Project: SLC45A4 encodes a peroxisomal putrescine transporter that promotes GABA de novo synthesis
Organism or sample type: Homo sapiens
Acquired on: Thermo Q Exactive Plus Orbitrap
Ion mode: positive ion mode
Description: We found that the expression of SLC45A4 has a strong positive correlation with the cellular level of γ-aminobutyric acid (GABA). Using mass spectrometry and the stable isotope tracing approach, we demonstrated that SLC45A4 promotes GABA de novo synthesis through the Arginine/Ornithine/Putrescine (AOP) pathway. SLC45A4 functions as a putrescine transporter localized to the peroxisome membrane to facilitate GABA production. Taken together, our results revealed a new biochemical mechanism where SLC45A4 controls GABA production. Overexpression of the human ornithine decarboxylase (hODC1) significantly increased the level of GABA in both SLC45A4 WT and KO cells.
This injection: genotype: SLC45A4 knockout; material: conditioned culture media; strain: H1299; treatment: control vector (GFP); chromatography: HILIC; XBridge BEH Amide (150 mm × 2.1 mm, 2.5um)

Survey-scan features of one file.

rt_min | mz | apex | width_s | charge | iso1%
18.04 | 139.087 | 4.6e4 | 84 | - | -
18.05 | 195.186 | 5.1e4 | 18 | - | -
18.06 | 163.983 | 6.1e4 | 44 | - | -
18.06 | 112.112 | 4.4e4 | 27 | - | -
18.07 | 174.149 | 6.3e4 | 164 | - | -
18.07 | 233.100 | 5.6e4 | 117 | - | -
18.08 | 371.252 | 4.6e4 | 2 | - | -
18.08 | 469.329 | 6.2e4 | 7 | - | -
18.08 | 425.363 | 4.7e4 | 6 | - | -
18.09 | 447.347 | 2.1e5 | 8 | 1 | 32
18.09 | 154.123 | 8.3e4 | 54 | - | -
18.10 | 244.264 | 1.8e5 | 19 | - | -
18.13 | 269.979 | 4.4e4 | 59 | - | -
18.13 | 338.108 | 4.3e4 | 41 | - | -
18.14 | 219.175 | 5.8e4 | 34 | - | -
18.16 | 197.968 | 5.5e4 | 79 | - | -
18.19 | 299.110 | 1.1e5 | 93 | - | -
18.19 | 139.095 | 4.5e4 | 43 | - | -
18.21 | 200.201 | 6.9e4 | 46 | - | -
18.23 | 214.253 | 4.4e4 | 18 | - | -
18.27 | 214.984 | 1.5e5 | 236 | - | -
18.27 | 368.425 | 8.7e4 | 23 | - | -
18.27 | 490.426 | 4.9e4 | 7 | - | -
18.27 | 233.005 | 4.8e4 | 60 | - | -
18.27 | 611.185 | 4.6e4 | 7 | - | -
18.31 | 610.185 | 7.9e4 | 10 | - | -
18.34 | 722.510 | 9.6e4 | 12 | - | -
18.34 | 664.457 | 6.4e4 | 10 | - | -
18.37 | 721.507 | 1.8e5 | 12 | - | -
18.38 | 663.454 | 1.4e5 | 11 | - | -
18.40 | 685.204 | 9.4e4 | 11 | - | -
18.44 | 684.203 | 1.5e5 | 11 | - | -
18.45 | 686.202 | 6.4e4 | 12 | - | -
18.50 | 158.190 | 6.5e4 | 38 | - | -
18.51 | 624.237 | 4.6e4 | 11 | - | -
18.53 | 202.180 | 2.0e5 | 177 | - | -
18.58 | 216.979 | 5.5e4 | 224 | - | -
18.59 | 180.982 | 5.5e4 | 170 | - | -
18.61 | 758.222 | 2.0e5 | 14 | 1 | 68
18.62 | 628.375 | 7.6e4 | 14 | 1 | 47
18.62 | 144.138 | 4.3e4 | 69 | - | -
18.63 | 760.221 | 1.1e5 | 14 | 1 | 51
18.63 | 722.510 | 4.3e4 | 2 | - | -
18.66 | 141.066 | 4.8e4 | 195 | - | -
18.68 | 209.165 | 4.2e4 | 130 | - | -
18.69 | 701.254 | 4.9e4 | 13 | - | -
18.70 | 699.256 | 1.2e5 | 16 | - | -
18.71 | 357.096 | 5.8e4 | 145 | - | -
18.72 | 700.254 | 8.8e4 | 15 | - | -
18.75 | 698.255 | 1.7e5 | 17 | - | -
18.76 | 256.264 | 1.2e5 | 128 | - | -
18.79 | 204.102 | 4.7e4 | 179 | - | -
18.80 | 392.265 | 6.8e4 | 91 | - | -
18.80 | 267.195 | 4.6e4 | 182 | - | -
18.81 | 182.191 | 1.1e5 | 50 | - | -
18.84 | 832.241 | 1.1e5 | 23 | - | -
18.84 | 284.295 | 6.9e4 | 99 | - | -
18.84 | 216.099 | 5.2e4 | 176 | - | -
18.87 | 200.057 | 5.5e4 | 158 | - | -
18.87 | 470.155 | 4.7e4 | 121 | - | -
18.88 | 257.190 | 5.0e4 | 97 | - | -
18.90 | 833.241 | 8.8e4 | 22 | 1 | 78
18.90 | 179.118 | 6.0e4 | 178 | - | -
18.91 | 181.134 | 5.8e4 | 287 | - | -
18.92 | 243.064 | 9.2e4 | 122 | - | -
18.93 | 294.207 | 1.4e5 | 177 | - | -
18.95 | 270.074 | 1.2e5 | 176 | - | -
18.95 | 144.175 | 8.7e4 | 109 | - | -
19.01 | 210.041 | 1.0e5 | 184 | - | -
19.01 | 548.364 | 4.4e4 | 84 | - | -
19.01 | 199.073 | 1.0e5 | 177 | - | -
19.01 | 774.273 | 5.0e4 | 28 | - | -
19.01 | 468.139 | 4.4e4 | 91 | - | -
19.02 | 266.175 | 4.8e4 | 171 | - | -
19.03 | 217.083 | 5.4e4 | 156 | - | -
19.06 | 272.259 | 4.7e4 | 154 | - | -
19.07 | 772.274 | 8.6e4 | 24 | - | -
19.07 | 237.159 | 7.6e4 | 86 | - | -
19.07 | 302.090 | 5.9e4 | 142 | - | -
19.10 | 773.275 | 6.1e4 | 31 | - | -
19.10 | 279.074 | 1.2e5 | 171 | - | -
19.11 | 266.079 | 5.4e4 | 158 | - | -
19.12 | 161.046 | 6.4e4 | 143 | - | -
19.18 | 186.185 | 6.0e4 | 177 | - | -
19.19 | 195.113 | 1.0e5 | 179 | - | -
19.21 | 160.062 | 2.0e5 | 155 | - | -
19.21 | 103.087 | 1.1e5 | 147 | - | -
19.21 | 241.095 | 7.8e4 | 170 | - | -
19.24 | 130.123 | 4.4e4 | 73 | - | -
19.26 | 344.207 | 5.1e4 | 139 | - | -
19.29 | 386.074 | 5.5e4 | 167 | - | -
19.29 | 326.196 | 4.9e4 | 139 | - | -
19.30 | 250.180 | 4.3e4 | 145 | - | -
19.31 | 158.056 | 4.8e4 | 114 | - | -
19.31 | 191.164 | 4.5e4 | 197 | - | -
19.31 | 247.154 | 4.5e4 | 195 | - | -
19.37 | 386.094 | 6.5e4 | 139 | - | -
19.40 | 198.062 | 4.7e4 | 114 | - | -
19.40 | 178.072 | 4.8e4 | 188 | - | -
19.40 | 396.128 | 4.6e4 | 138 | - | -
